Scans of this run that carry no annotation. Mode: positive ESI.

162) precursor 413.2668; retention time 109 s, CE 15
145.931[37.3]
156.891[72.4]
164.928[64.7]
190.935[94.1]
192.945[62.7]
224.935[39.2]
228.936[35.3]
240.880[35.3]
244.771[39.2]
244.799[96.1]
250.844[60.8]
256.851[84.3]
260.794[100.0]
260.853[37.3]
265.800[40.0]
276.769[60.8]
286.851[56.9]
294.828[49.0]
300.894[41.2]
302.820[74.5]
306.786[54.9]
306.828[70.6]
311.791[43.1]
311.829[56.9]
324.832[37.3]
332.009[51.0]
333.190[47.1]
340.825[62.7]
347.931[51.0]
349.767[54.9]
361.200[51.0]
362.851[41.2]
373.812[78.4]
379.808[45.1]
389.657[37.3]
393.819[43.1]

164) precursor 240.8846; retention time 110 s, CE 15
115.965[36.2]
119.035[36.2]
132.906[46.8]
135.988[51.1]
138.912[31.9]
139.926[51.1]
151.920[74.5]
158.813[36.2]
190.973[38.3]
193.979[44.7]
194.973[55.3]
198.929[70.2]
200.855[48.9]
206.900[100.0]
210.988[57.5]
222.921[29.8]

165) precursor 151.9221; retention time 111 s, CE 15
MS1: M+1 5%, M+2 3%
115.005[87.0]
126.046[100.0]

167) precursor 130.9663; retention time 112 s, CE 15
131.065[100.0]
131.323[31.7]

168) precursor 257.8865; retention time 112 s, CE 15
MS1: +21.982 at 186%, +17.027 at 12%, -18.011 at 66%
111.889[23.1]
111.895[21.5]
113.867[35.1]
127.883[21.5]
129.902[23.1]
132.926[24.6]
134.906[29.2]
139.865[33.8]
140.070[63.1]
140.919[29.2]
141.920[31.8]
147.005[32.2]
164.880[27.7]
177.127[26.1]
178.922[21.5]
183.095[33.8]
193.849[100.0]
194.907[26.1]
195.887[30.8]
195.912[33.8]
198.933[28.9]
211.885[21.5]
252.906[30.8]

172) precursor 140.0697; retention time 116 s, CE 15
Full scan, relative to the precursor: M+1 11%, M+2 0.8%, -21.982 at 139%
106.343[100.0]

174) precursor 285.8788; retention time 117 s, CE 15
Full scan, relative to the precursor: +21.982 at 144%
100.933[12.4]
116.125[8.6]
116.928[8.6]
126.877[9.4]
127.877[8.2]
128.872[41.2]
132.903[9.4]
157.873[8.2]
158.866[12.9]
172.860[46.6]
184.213[12.0]
184.881[9.9]
196.075[11.2]
196.931[9.4]
198.880[12.9]
208.884[10.3]
209.873[100.0]
210.892[8.2]
211.832[8.6]
211.867[20.5]
211.873[21.1]
212.864[8.2]
222.071[23.2]
223.883[12.9]
223.901[9.4]
225.879[12.9]
227.884[45.1]
229.874[33.1]
233.855[30.5]
245.895[11.7]
248.136[10.3]
249.833[13.7]
250.901[13.3]
250.968[12.0]
251.869[9.4]
268.941[10.3]

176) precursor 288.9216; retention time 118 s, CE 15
127.873[24.5]
127.886[22.4]
128.873[49.0]
128.888[27.5]
132.966[18.4]
135.000[24.5]
140.913[17.3]
160.899[19.4]
162.875[46.9]
168.886[24.5]
171.857[46.9]
176.143[35.7]
182.922[21.4]
186.865[30.4]
190.869[19.4]
191.917[29.6]
197.966[21.4]
198.874[18.0]
206.906[27.5]
210.874[28.6]
211.872[100.0]
211.888[30.6]
214.859[27.5]
218.826[20.4]
224.907[50.3]
224.914[28.8]
225.879[19.4]
228.885[20.7]
229.871[30.2]
230.856[26.5]
232.835[44.9]
234.820[19.4]
235.093[25.5]
251.895[22.4]
255.885[22.4]
258.190[19.4]

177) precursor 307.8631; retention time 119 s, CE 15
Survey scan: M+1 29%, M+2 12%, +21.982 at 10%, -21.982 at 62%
112.113[3.4]
116.049[3.4]
116.900[3.6]
117.904[4.0]
180.953[4.5]
186.904[3.2]
192.871[9.4]
209.874[100.0]
210.882[4.8]
217.848[3.6]
217.859[4.0]
227.748[8.2]
227.883[8.3]
227.890[24.6]
228.885[10.0]
232.832[4.2]
248.933[3.9]
250.901[32.8]
250.909[7.7]
251.893[3.2]
265.188[5.6]
274.850[4.2]
281.979[3.4]
282.840[3.4]

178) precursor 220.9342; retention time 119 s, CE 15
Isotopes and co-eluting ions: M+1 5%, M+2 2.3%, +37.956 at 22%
117.096[18.1]
125.095[12.6]
127.884[11.8]
132.906[11.8]
133.911[100.0]
133.915[62.4]
145.910[22.9]
150.044[26.8]
150.915[36.3]
151.923[25.2]
177.045[17.3]
192.998[24.4]

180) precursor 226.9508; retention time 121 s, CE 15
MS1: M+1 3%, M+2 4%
105.033[13.2]
114.837[19.4]
128.911[48.1]
132.904[60.4]
134.020[13.2]
134.908[20.8]
136.930[14.2]
138.962[19.8]
144.059[26.4]
149.907[100.0]
149.919[15.2]
150.911[19.8]
150.919[59.7]
156.889[26.3]
157.886[25.5]
159.061[16.1]
162.943[15.1]
167.088[21.7]
167.914[22.6]
167.920[69.3]
168.164[15.1]
169.868[17.9]
179.908[14.2]
184.881[27.4]
185.885[13.2]
192.980[16.1]
193.982[24.5]
199.128[33.0]
210.990[23.6]
215.033[15.1]

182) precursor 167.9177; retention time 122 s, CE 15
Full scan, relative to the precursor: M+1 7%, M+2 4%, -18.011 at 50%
116.931[56.8]
120.953[100.0]
130.910[59.1]
132.904[88.7]
165.043[40.9]

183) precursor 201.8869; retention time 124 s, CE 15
106.962[45.5]
116.933[100.0]
122.970[57.3]
132.901[60.6]
149.908[51.1]
150.912[63.6]
160.905[63.6]
174.902[75.8]
183.092[42.4]

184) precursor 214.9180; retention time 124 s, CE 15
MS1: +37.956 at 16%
132.904[46.8]
133.911[100.0]
137.981[51.1]
150.913[39.7]
151.923[63.8]
173.873[59.6]
197.929[40.4]

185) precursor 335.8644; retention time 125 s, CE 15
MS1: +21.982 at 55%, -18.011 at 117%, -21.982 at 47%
117.907[32.3]
127.894[38.8]
128.151[38.8]
128.905[71.4]
129.911[32.6]
134.901[40.8]
135.002[59.2]
136.061[100.0]
140.922[38.8]
150.986[40.8]
160.909[38.8]
171.913[67.3]
173.909[32.6]
187.833[71.4]
188.878[40.8]
189.846[42.8]
189.868[61.2]
202.830[32.6]
203.839[38.2]
206.846[71.4]
206.853[40.8]
222.256[53.1]
222.857[49.0]
224.914[67.3]
225.859[42.8]
225.907[57.1]
229.826[32.6]
233.838[55.1]
235.837[34.7]
244.176[51.0]
257.832[32.6]
259.836[75.5]
266.840[40.6]
275.859[87.7]
278.858[55.1]
289.877[40.8]

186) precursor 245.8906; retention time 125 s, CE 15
130.909[65.2]
133.048[65.2]
140.987[65.2]
142.899[78.3]
155.856[73.0]
161.930[73.4]
164.923[91.3]
167.921[69.6]
169.835[60.9]
171.862[69.6]
173.872[95.7]
174.927[82.6]
183.911[100.0]
186.098[78.3]
190.080[65.2]
198.931[65.2]
199.955[65.2]
210.878[91.3]
214.052[69.6]
220.129[65.2]

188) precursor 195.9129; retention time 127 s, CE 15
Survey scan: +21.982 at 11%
102.927[74.4]
118.920[60.4]
131.917[44.2]
132.903[60.4]
134.939[51.0]
138.954[44.2]
149.943[76.7]
154.057[34.9]
175.962[100.0]
178.054[58.2]
187.236[44.0]

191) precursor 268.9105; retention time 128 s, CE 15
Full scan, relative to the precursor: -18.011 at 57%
120.954[41.2]
135.004[28.8]
148.910[28.8]
153.869[45.3]
155.858[43.3]
158.896[43.3]
167.919[34.5]
171.864[41.2]
186.057[47.4]
186.918[28.8]
188.863[43.3]
188.908[82.4]
189.865[43.1]
191.830[34.6]
192.870[39.1]
194.912[33.0]
196.943[33.0]
200.067[37.1]
206.897[39.1]
206.938[68.0]
210.873[48.3]
210.882[100.0]
211.122[61.8]
216.865[30.9]
222.915[45.3]
224.901[37.1]
261.268[76.2]

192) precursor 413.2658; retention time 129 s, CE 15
141.941[44.2]
153.104[51.2]
162.941[37.2]
173.076[72.1]
191.817[44.2]
206.761[74.4]
207.944[69.8]
222.019[53.5]
222.846[41.9]
230.241[67.4]
239.852[93.0]
241.937[46.5]
266.808[55.8]
275.044[93.0]
276.832[37.2]
279.844[41.9]
283.821[83.7]
301.142[39.5]
301.686[48.8]
301.830[46.5]
305.764[58.2]
305.786[51.2]
309.799[76.8]
314.808[83.7]
327.766[44.2]
327.816[37.2]
328.792[44.2]
335.075[39.5]
335.796[100.0]
352.848[44.2]
353.805[41.9]
357.147[46.5]
363.747[53.5]
374.814[67.4]
398.814[88.4]
413.263[90.7]

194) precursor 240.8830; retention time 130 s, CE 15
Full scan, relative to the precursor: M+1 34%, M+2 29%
121.981[47.7]
133.020[34.1]
133.910[42.8]
135.095[43.2]
136.898[34.1]
147.910[77.3]
148.920[58.7]
149.041[38.6]
149.905[47.7]
155.858[35.9]
161.882[61.4]
164.949[47.7]
165.883[100.0]
167.869[47.7]
168.907[34.1]
178.928[34.1]
204.883[43.2]
205.872[50.0]
207.000[36.4]
212.004[43.2]
227.071[45.5]
234.227[36.4]

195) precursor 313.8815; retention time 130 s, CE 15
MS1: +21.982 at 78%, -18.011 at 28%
116.929[25.9]
127.865[37.6]
132.905[25.9]
143.859[17.7]
158.885[19.8]
170.935[31.8]
171.856[21.2]
171.862[37.6]
177.969[18.8]
186.831[17.7]
190.857[23.5]
191.850[23.5]
192.836[36.5]
192.871[17.7]
204.836[28.2]
208.077[23.5]
209.873[17.7]
210.888[22.4]
211.870[17.7]
217.865[22.4]
218.866[29.4]
223.847[55.3]
232.832[45.9]
233.832[32.9]
233.868[35.9]
234.835[38.8]
236.831[29.4]
238.024[24.7]
254.076[22.4]
255.161[49.4]
258.214[100.0]
269.847[21.2]
279.838[58.8]
279.852[20.0]
281.858[24.7]
297.068[29.4]

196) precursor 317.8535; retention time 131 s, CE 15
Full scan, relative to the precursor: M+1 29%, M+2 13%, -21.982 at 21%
114.896[49.1]
140.914[93.0]
142.899[33.3]
150.917[24.6]
160.882[45.6]
184.889[38.6]
185.160[24.6]
188.857[54.4]
190.875[64.9]
194.183[38.6]
194.873[43.8]
206.851[26.3]
213.867[100.0]
215.826[91.2]
220.873[28.1]
232.843[75.4]
237.869[50.9]
244.878[26.3]
255.856[33.3]
263.832[28.1]
269.915[49.1]
284.035[54.4]

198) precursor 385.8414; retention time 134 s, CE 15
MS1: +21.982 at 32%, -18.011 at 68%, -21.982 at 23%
136.932[47.5]
137.060[55.8]
159.934[49.2]
164.922[42.6]
178.894[37.7]
180.206[31.2]
183.820[26.2]
198.908[49.2]
217.868[29.5]
235.861[26.2]
238.843[52.4]
248.827[32.8]
248.878[57.4]
252.848[26.2]
256.851[29.5]
257.204[34.4]
263.805[29.5]
264.852[34.4]
265.849[54.1]
266.797[100.0]
273.867[29.5]
277.830[32.8]
278.826[27.9]
293.820[41.0]
301.850[26.2]
302.852[32.8]
307.831[49.2]
307.842[29.5]
311.081[29.5]
311.785[62.3]
315.858[75.4]
320.806[27.9]
321.807[50.8]
322.043[78.7]
323.824[26.2]
356.191[29.5]

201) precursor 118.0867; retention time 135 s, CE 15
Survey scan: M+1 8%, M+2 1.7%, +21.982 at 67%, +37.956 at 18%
109.185[100.0]

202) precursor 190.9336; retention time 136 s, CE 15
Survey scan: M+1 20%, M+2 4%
107.048[33.7]
107.053[21.7]
124.965[26.5]
132.906[100.0]
133.902[26.5]
134.894[68.7]
135.047[34.9]
136.049[53.0]
144.918[18.1]
150.916[92.8]
152.061[22.9]
153.908[25.3]
153.923[22.9]
158.941[18.1]
164.081[19.3]
167.061[16.9]
174.858[18.1]

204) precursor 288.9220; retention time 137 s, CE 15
128.060[20.2]
128.871[19.2]
129.869[16.0]
136.059[25.5]
139.866[28.7]
141.049[21.3]
142.037[21.3]
144.867[58.5]
156.889[23.4]
162.061[30.9]
171.858[50.0]
172.862[74.5]
178.929[16.0]
188.860[17.0]
192.882[19.2]
194.866[54.2]
196.903[28.6]
198.868[34.0]
199.091[24.5]
204.833[30.9]
209.084[30.9]
209.875[26.6]
210.874[20.2]
210.883[31.9]
212.873[100.0]
212.885[17.0]
213.870[40.4]
213.882[19.2]
215.830[36.2]
218.271[37.2]
219.004[17.0]
229.871[45.8]
231.874[18.0]
246.933[36.2]
249.868[50.0]
255.878[30.9]

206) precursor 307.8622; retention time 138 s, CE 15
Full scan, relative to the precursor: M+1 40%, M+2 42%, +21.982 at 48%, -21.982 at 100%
117.069[4.2]
136.064[5.1]
156.078[5.7]
162.938[6.2]
164.873[3.7]
186.047[4.2]
189.038[5.4]
192.871[13.7]
193.870[10.0]
194.102[7.7]
204.905[4.6]
209.872[100.0]
210.181[5.2]
210.242[3.7]
210.874[3.9]
210.879[6.2]
210.885[4.2]
211.869[6.0]
217.842[5.4]
226.901[4.2]
227.881[21.1]
228.887[4.3]
240.888[4.6]
245.894[10.6]
249.828[4.5]
250.896[15.3]
250.905[7.3]
253.742[3.5]
263.885[6.6]
267.841[6.9]
268.908[5.4]
271.839[7.4]
274.890[3.7]
286.917[3.5]
289.858[5.2]
290.929[4.6]

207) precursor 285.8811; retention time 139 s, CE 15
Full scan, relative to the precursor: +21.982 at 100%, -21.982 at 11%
120.969[6.2]
126.876[9.5]
128.875[6.7]
142.888[8.3]
158.871[7.5]
162.055[10.4]
166.853[10.4]
170.863[7.9]
172.862[5.8]
186.233[7.1]
190.876[18.8]
192.868[14.6]
194.876[20.8]
204.887[6.7]
206.944[7.1]
207.878[16.2]
209.873[100.0]
209.907[6.2]
210.876[32.5]
211.870[25.8]
211.877[8.2]
214.881[7.9]
222.940[8.3]
227.885[45.0]
228.888[18.6]
228.894[17.5]
229.871[11.7]
231.865[6.2]
233.855[10.4]
234.867[18.3]
246.817[8.8]
250.892[7.6]
250.901[40.6]
252.909[5.8]
270.810[7.9]
283.269[7.9]

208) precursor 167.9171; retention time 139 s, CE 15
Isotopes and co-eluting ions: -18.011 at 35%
120.981[100.0]
139.252[66.9]

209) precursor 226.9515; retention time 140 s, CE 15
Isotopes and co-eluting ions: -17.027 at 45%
123.918[10.5]
126.877[16.5]
132.903[100.0]
133.910[13.3]
133.915[10.0]
135.906[29.3]
137.901[14.3]
148.911[11.3]
148.926[13.5]
149.907[86.5]
149.954[14.3]
150.906[15.8]
150.915[10.5]
152.897[10.9]
152.903[17.6]
160.089[22.6]
167.871[22.6]
168.157[18.8]
168.917[15.0]
176.902[11.3]
181.866[12.8]
185.881[24.8]
190.937[11.3]

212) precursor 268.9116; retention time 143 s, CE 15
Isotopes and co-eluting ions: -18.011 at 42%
112.899[25.6]
117.871[25.3]
119.034[25.6]
136.064[34.2]
137.159[23.2]
142.078[24.4]
150.918[41.5]
156.888[18.3]
168.882[37.8]
176.901[34.2]
184.857[23.2]
192.872[34.2]
206.902[23.2]
208.897[58.5]
210.877[100.0]
212.868[23.2]
212.880[52.4]
213.830[19.5]
221.843[29.3]
222.923[36.6]
224.888[40.2]
224.911[29.2]
225.874[19.5]
227.879[31.7]
229.897[23.2]
230.807[26.8]
230.888[20.7]
233.865[28.1]
239.109[32.9]

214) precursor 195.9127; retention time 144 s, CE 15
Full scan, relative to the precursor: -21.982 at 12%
103.933[23.5]
120.955[77.9]
133.014[42.7]
133.913[27.9]
136.932[75.0]
151.087[32.3]
156.891[26.5]
156.961[76.3]
158.069[25.0]
178.202[100.0]

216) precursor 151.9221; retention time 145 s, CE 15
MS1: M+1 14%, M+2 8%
111.967[68.2]
118.922[100.0]

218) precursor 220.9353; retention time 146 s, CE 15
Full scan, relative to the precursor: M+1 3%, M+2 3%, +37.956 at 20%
104.960[23.2]
112.991[23.2]
131.920[30.4]
132.903[97.0]
132.908[100.0]
133.909[67.0]
133.915[29.7]
145.909[21.7]
148.047[24.8]
151.921[41.8]
153.912[21.7]
155.863[24.8]
168.923[40.2]
179.083[24.8]
180.174[37.1]
181.044[63.4]
207.127[27.9]
208.031[40.2]
209.021[69.6]
218.098[24.8]

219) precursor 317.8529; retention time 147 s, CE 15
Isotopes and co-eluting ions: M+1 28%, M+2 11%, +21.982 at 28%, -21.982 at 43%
101.924[37.9]
111.907[58.3]
114.917[36.7]
116.931[24.5]
134.082[38.3]
136.064[35.0]
142.958[40.0]
171.866[30.0]
184.888[26.7]
187.048[33.3]
190.834[25.0]
190.873[25.0]
191.860[25.0]
198.831[36.7]
202.979[100.0]
207.881[36.7]
208.826[23.3]
212.867[45.0]
220.943[38.3]
234.848[76.7]
240.872[41.7]
242.969[38.3]
244.173[25.0]
253.314[31.3]
256.813[31.7]
259.124[41.7]
262.844[26.7]
262.867[41.7]

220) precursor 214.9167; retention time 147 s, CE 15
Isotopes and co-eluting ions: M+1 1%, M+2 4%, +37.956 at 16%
103.053[36.4]
112.921[77.3]
114.971[47.7]
118.923[56.8]
126.935[46.9]
130.944[38.6]
133.101[31.8]
133.914[34.1]
136.909[63.6]
141.931[38.6]
156.905[47.7]
158.112[36.4]
158.906[100.0]
160.055[40.9]
169.915[31.8]
174.870[52.3]
176.068[52.3]
196.079[58.9]

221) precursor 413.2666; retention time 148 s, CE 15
140.920[34.9]
144.838[46.4]
171.882[39.6]
172.889[45.9]
188.837[44.2]
189.017[69.9]
203.851[34.9]
204.830[41.9]
206.868[34.9]
226.936[55.9]
230.866[62.9]
235.871[44.2]
240.791[41.9]
246.773[46.6]
249.835[37.3]
259.755[46.6]
261.772[48.9]
262.796[60.5]
265.775[46.6]
278.828[74.5]
281.977[48.9]
282.872[55.9]
285.861[46.6]
288.847[60.5]
295.842[100.0]
303.142[53.6]
310.889[39.6]
311.083[39.6]
324.826[39.1]
324.836[55.4]
334.840[48.9]
349.755[65.2]
355.919[37.3]
357.810[44.2]
393.824[48.9]
413.264[84.6]

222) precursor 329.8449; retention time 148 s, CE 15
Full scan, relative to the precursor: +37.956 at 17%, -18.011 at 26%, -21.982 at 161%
121.884[36.8]
134.967[41.8]
141.960[100.0]
150.916[66.7]
168.859[38.6]
172.865[36.8]
178.911[52.6]
179.843[28.1]
186.923[91.2]
189.835[38.6]
196.882[29.8]
207.849[38.6]
214.920[36.8]
215.859[33.3]
217.836[43.4]
217.842[81.2]
218.840[29.5]
232.827[45.3]
232.832[95.6]
233.840[47.4]
241.004[33.3]
244.861[36.8]
248.833[54.4]
253.865[70.2]
257.816[31.6]
266.837[29.8]
267.844[43.8]
267.939[40.4]
268.868[40.4]
271.839[33.3]
274.872[38.6]
277.866[40.4]
278.857[33.3]
284.086[29.8]
284.916[42.1]
288.845[84.2]

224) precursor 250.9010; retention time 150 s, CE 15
107.126[26.8]
113.863[14.1]
116.911[13.4]
118.919[16.1]
120.916[15.7]
132.903[97.3]
133.029[24.1]
133.911[15.2]
134.898[14.3]
144.933[17.0]
149.906[50.9]
150.917[100.0]
151.922[76.8]
152.919[15.2]
166.909[20.5]
167.864[12.5]
167.917[81.2]
167.935[12.5]
172.866[25.9]
176.898[32.2]
178.909[17.9]
179.085[25.0]
192.093[28.6]
194.914[21.4]
218.840[20.5]
234.863[13.4]

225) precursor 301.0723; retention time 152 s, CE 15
118.949[25.2]
128.875[15.7]
129.883[15.7]
134.940[16.7]
141.870[17.4]
144.869[25.6]
145.027[24.6]
152.904[14.7]
154.087[22.4]
155.881[18.7]
159.859[18.3]
169.198[21.6]
171.965[17.7]
172.864[100.0]
176.877[17.7]
181.862[17.7]
187.829[16.7]
195.886[22.6]
198.868[15.7]
204.834[13.8]
209.868[40.3]
209.877[10.9]
210.879[17.6]
216.891[22.6]
219.918[17.7]
227.881[19.7]
229.140[14.7]
230.873[14.7]
231.890[13.8]
239.889[17.7]
265.877[19.7]
266.835[15.7]
287.848[26.5]

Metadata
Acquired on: Waters SYNAPT G2-S
